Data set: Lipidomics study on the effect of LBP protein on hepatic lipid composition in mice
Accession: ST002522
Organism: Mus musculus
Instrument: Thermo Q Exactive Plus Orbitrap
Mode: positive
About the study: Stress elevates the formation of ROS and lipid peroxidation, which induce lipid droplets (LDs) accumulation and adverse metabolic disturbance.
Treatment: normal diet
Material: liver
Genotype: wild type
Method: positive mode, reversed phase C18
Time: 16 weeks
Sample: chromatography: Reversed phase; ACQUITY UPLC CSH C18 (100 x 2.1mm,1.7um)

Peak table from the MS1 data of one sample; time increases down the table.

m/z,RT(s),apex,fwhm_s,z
493.3915,791,5.8e4,12,-
787.5884,793,3.7e5,15,-
794.6905,793,2.0e5,14,-
773.6216,793,1.6e5,15,-
808.6826,793,1.4e5,14,-
807.6871,793,9.8e4,17,-
789.5914,793,6.0e4,12,-
593.6012,794,8.3e4,11,-
853.7304,794,5.7e4,34,-
298.8789,794,5.1e4,143,-
832.6758,794,5.0e4,11,-
792.6753,795,3.4e5,12,1
567.5982,797,8.8e5,7,1
552.5856,797,5.4e5,7,1
797.6307,797,4.4e5,12,1
656.5994,797,3.4e5,6,1
634.6169,797,2.0e5,6,-
624.6325,797,1.6e5,22,1
813.6046,797,1.5e5,12,1
581.6371,797,1.5e5,6,-
820.7071,797,7.1e4,10,1
492.8866,797,6.4e4,158,-
362.8674,797,5.2e4,114,-
546.5042,798,3.7e5,6,1
272.9456,798,8.1e4,272,-
796.7429,798,6.9e4,73,-
508.8599,800,5.1e4,58,-
420.8870,800,5.1e4,57,-
630.5833,801,2.2e5,7,-
608.6013,801,1.6e5,6,-
820.6675,805,2.2e5,7,-
773.3597,805,1.4e5,7,1
798.6854,805,1.3e5,7,-
750.4108,805,8.1e4,5,-
686.4447,805,5.5e4,73,-
553.6077,806,1.4e5,5,-
368.8850,808,4.9e4,147,-
656.5996,809,1.2e5,5,-
603.5359,809,8.8e4,7,-
974.7562,809,8.3e4,5,-
305.1585,809,5.0e4,23,-
749.5521,811,6.9e5,5,1
635.5049,811,5.4e5,10,1
579.5375,811,4.8e5,10,1
744.5966,811,4.3e5,5,1
772.6272,811,1.9e5,8,1
727.5700,811,1.8e5,5,-
765.5263,811,1.3e5,5,-
687.5175,811,1.1e5,7,1
614.5755,812,7.6e5,10,1
269.2273,812,2.1e5,7,-
605.5536,813,1.7e5,7,-
772.2781,813,1.2e5,5,1
275.2787,813,5.3e4,37,-
640.5911,815,8.5e5,7,1
671.5625,815,5.8e5,7,1
905.6740,815,5.8e5,7,1
661.5205,815,3.7e5,7,1
666.6070,815,3.4e5,8,1
973.6625,815,1.8e5,8,1
895.6448,815,1.4e5,7,1
899.6562,815,1.2e5,7,1
203.9228,815,1.2e5,7,-
668.6217,815,1.2e5,7,-
935.6541,815,1.2e5,7,-
915.6282,815,1.1e5,7,1
853.6609,815,1.1e5,7,-
967.6447,815,7.7e4,7,-
203.9289,815,7.4e4,6,-
922.6664,815,6.4e4,6,-
687.5389,816,1.2e5,6,-
1041.6492,816,9.3e4,7,1
957.6363,816,8.9e4,7,-
811.6464,816,7.9e4,7,1
983.6177,816,7.9e4,6,-
876.8057,820,1.4e5,7,1
629.5540,823,9.4e4,8,-
697.5781,824,9.2e4,8,-
870.6993,824,7.7e4,7,-
692.6237,824,5.3e4,5,-
1368.3897,826,2.4e5,6,1
671.5636,827,1.6e5,6,-
666.6072,827,1.2e5,6,-
686.5886,828,4.9e5,7,1
749.7535,828,2.9e5,6,1
735.7377,828,2.1e5,7,1
692.6701,828,1.5e5,6,-
707.6834,828,1.4e5,6,-
706.6860,828,1.4e5,6,-
799.6463,828,7.7e4,11,-
522.5634,831,5.2e5,8,1
623.6831,831,1.1e5,7,-
544.5451,831,9.2e4,12,-
609.6689,831,8.3e4,8,-
211.0975,831,5.0e4,88,-
604.6060,832,1.1e6,7,1
660.5729,832,3.5e5,7,1
723.7375,832,2.1e5,7,1
709.7211,832,1.6e5,7,-
534.5632,832,7.0e4,16,-
508.8597,832,5.3e4,33,-
420.8869,834,6.7e4,102,-
948.2895,835,5.6e5,7,1
947.2906,835,4.0e5,6,-
829.7223,835,3.2e5,8,-
831.7283,835,5.8e4,15,-
314.8866,835,5.2e4,62,-
642.5707,835,5.0e4,21,-
498.9036,835,4.8e4,100,-
834.6833,836,5.2e5,7,1
812.7013,836,3.7e5,7,1
794.6908,836,6.3e4,15,-
721.5112,836,5.5e4,19,-
362.9278,838,1.1e5,179,-
817.7185,838,1.1e5,7,1
440.8712,838,1.1e5,173,-
418.8815,838,6.0e4,136,-
670.6148,839,4.3e5,7,1
300.8967,839,5.8e4,143,-
304.8958,841,2.9e5,318,-
317.9040,841,5.5e4,169,-
413.2680,843,3.0e5,242,-
656.5858,843,1.4e5,14,1
682.6018,843,1.2e5,12,1
661.5414,843,1.1e5,12,-
469.3314,843,4.9e4,37,-
773.6302,845,3.2e5,10,1
768.6744,845,2.3e5,8,1
830.7282,845,1.5e5,11,-
687.5570,845,1.1e5,11,1
547.4513,845,1.1e5,6,-
523.4536,845,8.6e4,10,-
789.6035,845,7.6e4,10,-
246.9462,845,5.4e4,103,-
686.4442,845,5.4e4,30,-
257.2122,845,5.1e4,46,-
684.6160,845,5.0e4,8,-
226.9526,846,6.0e5,340,-
213.1648,846,5.5e5,6,-
201.1647,846,3.2e5,8,-
227.1807,846,1.7e5,6,-
1071.9139,846,1.7e5,6,1
563.4247,846,1.5e5,7,-
278.8945,846,1.3e5,176,-
441.2997,846,1.2e5,207,-
268.2203,846,1.2e5,7,-
372.8833,846,1.1e5,237,-
214.1730,846,9.1e4,6,-
795.6921,846,7.5e4,14,1
464.3758,846,7.2e4,14,-
294.9403,846,6.8e4,139,-
354.3381,846,5.9e4,176,-
205.1597,846,5.7e4,190,-
236.9081,846,5.7e4,236,-
437.3473,846,5.2e4,14,-
210.0804,846,4.9e4,8,-
799.6462,848,1.7e5,12,1
267.2120,848,6.3e4,10,-
413.8868,848,6.0e4,168,-
532.4234,848,6.0e4,130,-
638.5754,848,5.4e4,24,-
532.3872,848,5.2e4,40,-
283.1764,848,5.2e4,59,-
323.1865,848,5.0e4,58,-
430.8422,848,4.9e4,68,-
352.2478,848,4.8e4,34,-
411.3123,848,4.8e4,47,-
272.2596,848,4.8e4,51,-
550.4767,849,1.9e5,6,1
414.2716,849,8.5e4,232,-
242.9267,849,6.3e4,169,-
815.6199,849,6.0e4,8,-
702.5400,849,5.1e4,84,-
766.5836,849,4.8e4,7,-
650.6481,850,1.5e5,6,-
672.6307,850,1.4e5,6,-
794.6905,850,1.2e5,12,-
658.6146,853,2.4e5,6,-
636.6328,853,1.5e5,7,-
430.9158,853,1.2e5,173,-
835.6041,854,7.4e5,7,1
817.6146,854,3.1e5,7,1
624.6324,854,1.9e5,7,1
646.6147,854,1.5e5,7,-
833.5883,854,1.3e5,6,-
842.7065,854,1.1e5,6,-
911.7332,854,6.3e4,33,-
906.7760,854,5.0e4,28,-
1443.4084,860,2.0e5,6,1
399.3104,860,5.7e4,54,-
909.7199,861,1.9e5,17,1
904.7644,861,1.2e5,15,1
690.6404,861,5.0e4,7,-
636.6327,863,9.7e5,7,1
595.6306,863,7.9e5,7,1
580.6169,863,4.6e5,7,1
618.6217,863,3.7e5,7,1
609.6690,863,1.2e5,7,-
674.5875,863,1.1e5,8,-
261.1322,863,1.1e5,172,-
